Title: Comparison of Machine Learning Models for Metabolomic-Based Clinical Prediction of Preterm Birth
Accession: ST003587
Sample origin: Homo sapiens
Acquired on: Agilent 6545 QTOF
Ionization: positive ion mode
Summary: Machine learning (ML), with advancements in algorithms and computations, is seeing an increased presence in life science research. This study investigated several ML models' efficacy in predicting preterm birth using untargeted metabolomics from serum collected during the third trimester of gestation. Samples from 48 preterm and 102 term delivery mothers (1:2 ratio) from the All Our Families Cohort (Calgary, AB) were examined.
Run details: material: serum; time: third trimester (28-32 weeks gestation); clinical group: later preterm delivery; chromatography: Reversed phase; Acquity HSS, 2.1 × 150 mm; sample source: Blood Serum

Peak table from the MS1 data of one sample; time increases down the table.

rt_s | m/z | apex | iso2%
681 | 647.942 | 1.8e3 | -
681 | 321.239 | 1.5e3 | -
681 | 331.223 | 1.1e3 | -
682 | 409.255 | 1.2e3 | -
682 | 460.299 | 6.1e3 | -
682 | 648.443 | 1.3e3 | -
683 | 458.323 | 1.3e3 | -
683 | 556.363 | 1.3e3 | -
683 | 650.420 | 3.2e3 | -
683 | 707.489 | 2.0e3 | -
683 | 461.303 | 8.1e2 | -
684 | 650.921 | 2.1e3 | -
684 | 524.369 | 1.2e3 | -
685 | 223.988 | 1.1e3 | -
685 | 271.166 | 1.3e3 | -
686 | 361.176 | 1.4e3 | -
686 | 649.447 | 8.5e2 | -
687 | 313.212 | 3.9e3 | -
687 | 479.260 | 3.6e3 | -
688 | 533.848 | 3.2e3 | -
688 | 723.426 | 1.7e3 | -
688 | 605.421 | 1.0e3 | -
689 | 438.788 | 1.2e3 | -
689 | 629.409 | 8.3e2 | -
689 | 533.347 | 5.4e3 | -
690 | 625.929 | 1.9e3 | -
690 | 628.406 | 3.2e3 | -
690 | 530.869 | 3.2e3 | -
690 | 435.808 | 1.5e3 | -
690 | 561.396 | 1.3e3 | -
691 | 438.286 | 2.9e3 | -
691 | 353.171 | 1.1e3 | -
691 | 853.584 | 1.1e3 | -
691 | 723.466 | 8.5e2 | -
692 | 517.369 | 1.2e3 | -
692 | 325.212 | 8.9e2 | -
692 | 743.395 | 1.1e3 | -
692 | 473.343 | 1.1e3 | -
693 | 233.189 | 9.5e2 | -
695 | 341.265 | 8.7e2 | -
695 | 429.317 | 1.0e3 | -
695 | 663.462 | 8.2e2 | -
696 | 512.502 | 3.0e3 | -
696 | 511.835 | 2.2e3 | -
697 | 146.980 | 6.1e3 | -
698 | 603.916 | 1.9e3 | -
698 | 606.393 | 3.2e3 | -
698 | 701.453 | 9.0e2 | -
698 | 698.975 | 8.1e2 | -
699 | 511.333 | 4.6e3 | -
699 | 604.417 | 1.3e3 | -
699 | 103.955 | 3.7e3 | -
699 | 508.856 | 2.8e3 | -
701 | 809.557 | 1.0e3 | -
701 | 228.232 | 1.5e3 | -
701 | 416.273 | 1.6e3 | -
703 | 549.338 | 2.4e3 | -
703 | 679.440 | 1.1e3 | -
704 | 493.275 | 3.2e3 | -
704 | 581.902 | 1.9e3 | -
706 | 584.380 | 2.7e3 | -
706 | 297.239 | 1.9e3 | -
706 | 315.228 | 1.8e3 | -
706 | 676.963 | 8.3e2 | -
707 | 487.342 | 1.4e3 | -
707 | 385.291 | 8.0e2 | -
707 | 489.320 | 2.7e3 | -
707 | 199.169 | 2.1e3 | -
707 | 111.116 | 1.6e3 | -
707 | 341.265 | 1.4e3 | -
707 | 332.278 | 1.0e3 | -
707 | 481.348 | 8.1e2 | -
708 | 486.842 | 2.0e3 | -
708 | 489.822 | 1.5e3 | -
711 | 781.468 | 9.8e2 | -
711 | 359.150 | 8.6e2 | -
711 | 313.233 | 8.0e2 | -
713 | 105.953 | 1.7e3 | -
713 | 562.367 | 2.3e3 | -
713 | 654.950 | 1.0e3 | -
714 | 559.889 | 1.7e3 | -
715 | 657.427 | 1.2e3 | -
715 | 472.304 | 8.7e2 | -
715 | 466.533 | 2.1e3 | -
715 | 560.391 | 1.0e3 | -
716 | 335.150 | 2.3e3 | -
717 | 473.286 | 2.2e3 | -
718 | 467.307 | 1.5e3 | -
720 | 311.254 | 3.0e3 | -
720 | 355.280 | 1.5e3 | -
720 | 635.414 | 1.3e3 | -
720 | 464.829 | 9.9e2 | -
720 | 540.354 | 1.4e3 | -
721 | 540.533 | 3.6e3 | -
721 | 632.936 | 9.6e2 | -
722 | 619.437 | 9.4e2 | -
722 | 509.380 | 3.5e3 | -
722 | 489.353 | 3.5e3 | -
722 | 751.458 | 2.0e3 | -
722 | 511.335 | 1.2e3 | -
723 | 460.362 | 5.2e3 | -
723 | 475.301 | 4.2e3 | -
723 | 432.330 | 2.8e3 | -
723 | 531.363 | 1.6e3 | -
723 | 497.283 | 1.1e3 | -
723 | 397.293 | 1.1e3 | -
723 | 257.174 | 9.6e2 | -
723 | 513.351 | 9.2e2 | -
723 | 226.951 | 2.7e3 | -
723 | 415.304 | 2.1e3 | -
723 | 527.255 | 1.9e3 | -
723 | 487.338 | 1.5e3 | -
723 | 90.976 | 1.3e3 | -
723 | 326.161 | 1.2e3 | -
723 | 533.380 | 1.8e3 | -
723 | 463.337 | 9.1e2 | -
724 | 575.410 | 1.3e3 | -
724 | 570.455 | 8.3e2 | -
724 | 537.339 | 2.3e3 | -
724 | 491.368 | 1.2e3 | -
724 | 461.321 | 1.1e3 | -
724 | 795.485 | 1.9e3 | -
724 | 507.363 | 1.2e3 | -
725 | 485.111 | 3.3e3 | 22
725 | 475.337 | 1.2e3 | -
725 | 526.429 | 9.1e2 | -
726 | 507.291 | 4.1e3 | -
726 | 531.381 | 1.5e3 | -
727 | 487.357 | 1.4e3 | -
727 | 530.367 | 1.1e3 | -
727 | 508.294 | 1.0e3 | -
727 | 537.876 | 1.2e3 | -
729 | 443.332 | 1.4e3 | -
729 | 399.306 | 9.7e2 | -
730 | 610.923 | 9.5e2 | -
730 | 124.087 | 2.2e3 | -
730 | 122.096 | 1.2e3 | -
731 | 613.401 | 1.2e3 | -
731 | 518.341 | 1.1e3 | -
733 | 373.210 | 4.3e3 | -
733 | 329.246 | 3.8e3 | -
733 | 441.200 | 1.0e3 | -
734 | 453.153 | 8.7e2 | -
735 | 509.379 | 1.1e3 | -
735 | 515.863 | 9.5e2 | -
735 | 563.354 | 3.1e3 | -
735 | 586.430 | 8.8e2 | -
736 | 352.177 | 4.5e3 | 33
736 | 516.367 | 8.9e2 | -
736 | 311.150 | 1.6e3 | -
737 | 591.388 | 8.7e2 | -
739 | 588.910 | 8.2e2 | -
739 | 118.122 | 1.5e3 | -
739 | 490.351 | 3.0e3 | -
739 | 520.580 | 9.5e2 | -
740 | 123.091 | 2.4e3 | -
740 | 85.941 | 1.3e3 | -
740 | 491.358 | 9.4e2 | -
740 | 832.576 | 7.9e2 | -
741 | 467.275 | 1.1e3 | -
741 | 809.501 | 5.8e3 | 10
742 | 451.301 | 1.6e3 | -
742 | 365.159 | 1.1e3 | -
742 | 305.246 | 4.2e3 | -
742 | 487.337 | 1.2e3 | -
742 | 417.197 | 1.2e3 | -
742 | 508.579 | 8.9e2 | -
742 | 513.352 | 8.2e2 | -
743 | 349.210 | 2.2e3 | -
743 | 140.067 | 1.7e3 | -
743 | 557.378 | 1.0e3 | -
743 | 429.153 | 1.6e3 | -
745 | 535.395 | 2.4e3 | -
746 | 568.564 | 1.1e3 | -
746 | 100.956 | 1.9e3 | -
747 | 381.203 | 1.8e3 | -
747 | 139.988 | 1.7e3 | -
747 | 126.967 | 1.1e3 | -
747 | 142.991 | 8.9e2 | -
747 | 521.309 | 8.5e2 | -
747 | 98.961 | 6.2e3 | -
747 | 143.959 | 5.8e3 | -
747 | 145.954 | 2.5e3 | -
747 | 140.995 | 1.9e3 | -
747 | 115.963 | 1.4e3 | -
747 | 114.956 | 1.2e3 | -
747 | 99.968 | 2.7e3 | -
747 | 101.964 | 1.1e3 | -
748 | 548.393 | 1.9e3 | -
749 | 451.301 | 2.0e3 | -
749 | 405.153 | 1.7e3 | 36
749 | 341.159 | 1.2e3 | -
749 | 524.602 | 8.6e2 | -
750 | 559.395 | 4.0e3 | -
750 | 515.368 | 1.5e3 | -
750 | 343.220 | 1.3e3 | -
750 | 491.368 | 1.2e3 | -
750 | 533.379 | 1.1e3 | -
750 | 581.376 | 1.0e3 | -
750 | 707.374 | 8.3e2 | -
